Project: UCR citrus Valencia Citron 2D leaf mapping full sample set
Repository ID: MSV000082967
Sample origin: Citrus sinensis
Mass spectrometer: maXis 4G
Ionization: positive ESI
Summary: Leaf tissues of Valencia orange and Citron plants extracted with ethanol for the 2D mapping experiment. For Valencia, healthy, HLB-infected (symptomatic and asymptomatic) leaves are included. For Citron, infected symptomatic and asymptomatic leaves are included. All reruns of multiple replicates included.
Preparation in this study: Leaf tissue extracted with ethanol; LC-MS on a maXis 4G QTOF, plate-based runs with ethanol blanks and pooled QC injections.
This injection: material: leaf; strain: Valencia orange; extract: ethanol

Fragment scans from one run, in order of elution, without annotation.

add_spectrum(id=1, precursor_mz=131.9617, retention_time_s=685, data={103.9437: 59, 107.0263: 101, 121.9660: 1000, 122.1177: 52, 123.9648: 137, 131.9605: 410})

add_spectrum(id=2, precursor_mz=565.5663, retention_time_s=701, data={147.9302: 58, 177.0978: 70, 196.1134: 64, 281.1990: 64, 281.2876: 192, 282.2546: 64, 282.2809: 1000, 283.2805: 144, 284.2660: 74, 301.0591: 54, 309.3312: 61, 310.2722: 61, 310.3127: 776, 311.3051: 163, 321.0564: 54, 327.3047: 67, 327.3496: 144, 451.2079: 67, 486.7538: 70, 511.4172: 74, 563.3047: 54, 565.5706: 574})

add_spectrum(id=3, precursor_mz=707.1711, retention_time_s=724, data={91.0576: 14, 192.0038: 13, 195.0187: 16, 268.9930: 29, 299.0639: 17, 300.0654: 15, 355.0294: 14, 356.0691: 14, 371.1035: 24, 372.1109: 14, 373.1018: 20, 373.1845: 14, 403.1883: 21, 430.0866: 14, 478.8276: 15, 529.7117: 16, 552.9448: 16, 588.5438: 17, 590.9644: 16, 691.4340: 24, 694.5264: 14, 707.1694: 1000})

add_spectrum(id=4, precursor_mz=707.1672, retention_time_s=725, data={80.9446: 16, 123.0409: 18, 216.0049: 20, 223.0637: 26, 224.0638: 20, 285.0105: 25, 356.0817: 32, 357.0768: 22, 371.1042: 43, 372.1092: 16, 373.0132: 16, 374.0959: 35, 404.8854: 16, 429.0928: 24, 431.0961: 20, 433.0223: 19, 447.1208: 50, 463.1339: 20, 495.8005: 23, 534.0093: 24, 702.2440: 21, 707.1687: 1000})

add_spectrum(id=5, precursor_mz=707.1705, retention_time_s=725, data={133.0342: 25, 147.0661: 19, 148.0540: 22, 219.0004: 22, 224.0803: 24, 237.9792: 23, 241.9836: 20, 266.9948: 26, 282.0555: 37, 319.1804: 29, 343.0229: 22, 355.0804: 22, 357.0698: 32, 367.9194: 27, 375.9847: 20, 409.0010: 20, 538.4989: 29, 675.5613: 21, 696.1154: 26, 703.9885: 20, 704.4620: 22, 707.1704: 1000})

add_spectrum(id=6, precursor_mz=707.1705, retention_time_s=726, data={77.0635: 80, 135.9699: 48, 264.8497: 55, 268.9852: 37, 287.0155: 62, 310.8321: 46, 333.0566: 39, 357.0658: 46, 363.1854: 80, 383.3243: 41, 429.1107: 48, 449.1178: 50, 515.2725: 46, 537.8602: 55, 538.2306: 46, 628.0044: 60, 647.0333: 39, 647.4913: 41, 691.4058: 41, 697.0823: 39, 705.4958: 41, 707.1714: 1000})

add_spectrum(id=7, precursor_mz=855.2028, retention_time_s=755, data={80.9515: 63, 152.9646: 53, 168.0496: 82, 209.0402: 61, 210.9786: 53, 226.0457: 53, 238.9770: 72, 285.0056: 108, 297.0814: 70, 299.0664: 78, 300.0545: 76, 355.0746: 118, 357.0706: 95, 371.1050: 133, 372.0962: 110, 373.6904: 63, 431.0928: 61, 445.1280: 112, 447.0923: 59, 577.1271: 78, 679.0820: 61, 855.2032: 1000})

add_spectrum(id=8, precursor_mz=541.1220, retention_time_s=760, data={107.9597: 44, 175.9488: 52, 190.9049: 55, 195.0652: 51, 196.0757: 42, 204.9759: 45, 266.9992: 37, 297.0717: 62, 299.0611: 89, 351.1475: 41, 361.0235: 58, 408.8881: 45, 417.0308: 42, 505.1043: 65, 506.1221: 54, 515.2739: 68, 521.1292: 45, 526.3012: 42, 537.1711: 58, 538.0545: 42, 538.1578: 198, 541.1209: 1000})

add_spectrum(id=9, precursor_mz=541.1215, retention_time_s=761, data={167.0544: 31, 224.0790: 23, 281.0517: 26, 299.0639: 45, 300.0635: 27, 301.0652: 42, 346.9748: 24, 348.9747: 22, 364.2747: 20, 417.0457: 25, 504.1099: 43, 505.1178: 51, 506.0967: 43, 507.0999: 21, 521.1433: 66, 522.1512: 23, 536.1718: 24, 538.1157: 21, 538.1632: 35, 538.5258: 47, 539.1603: 23, 541.1203: 1000})

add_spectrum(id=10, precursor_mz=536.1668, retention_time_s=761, data={149.0473: 287, 150.0482: 128, 167.0567: 550, 223.0634: 132, 225.0476: 147, 226.0440: 147, 239.0964: 136, 281.0485: 295, 283.0313: 209, 299.0626: 1000, 300.0576: 159, 301.0585: 205, 326.9660: 198, 327.9771: 151, 344.9715: 360, 345.9755: 174, 360.0373: 143, 415.0397: 267, 416.0569: 151, 503.1028: 213, 520.1505: 147, 536.1670: 151})

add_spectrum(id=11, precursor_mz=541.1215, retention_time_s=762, data={103.0144: 16, 147.0592: 18, 149.0486: 18, 167.0639: 18, 224.0652: 16, 240.0961: 23, 299.0590: 19, 300.0618: 83, 301.0608: 66, 346.9746: 19, 347.9774: 17, 361.0237: 16, 500.9784: 16, 505.1025: 56, 506.1154: 64, 507.1151: 19, 521.1357: 50, 522.1360: 35, 530.9632: 16, 538.1638: 39, 539.1596: 16, 541.1201: 1000})

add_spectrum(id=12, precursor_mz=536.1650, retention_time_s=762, data={149.0452: 319, 167.0530: 423, 223.0680: 136, 225.0432: 244, 281.0549: 475, 283.0323: 307, 286.0199: 99, 299.0629: 1000, 300.0635: 333, 301.0621: 272, 303.0581: 113, 344.9791: 113, 345.9880: 101, 347.9704: 107, 359.0319: 284, 415.0097: 107, 415.0362: 203, 417.0302: 148, 503.1076: 545, 505.1074: 113, 519.1425: 310, 536.1657: 209})
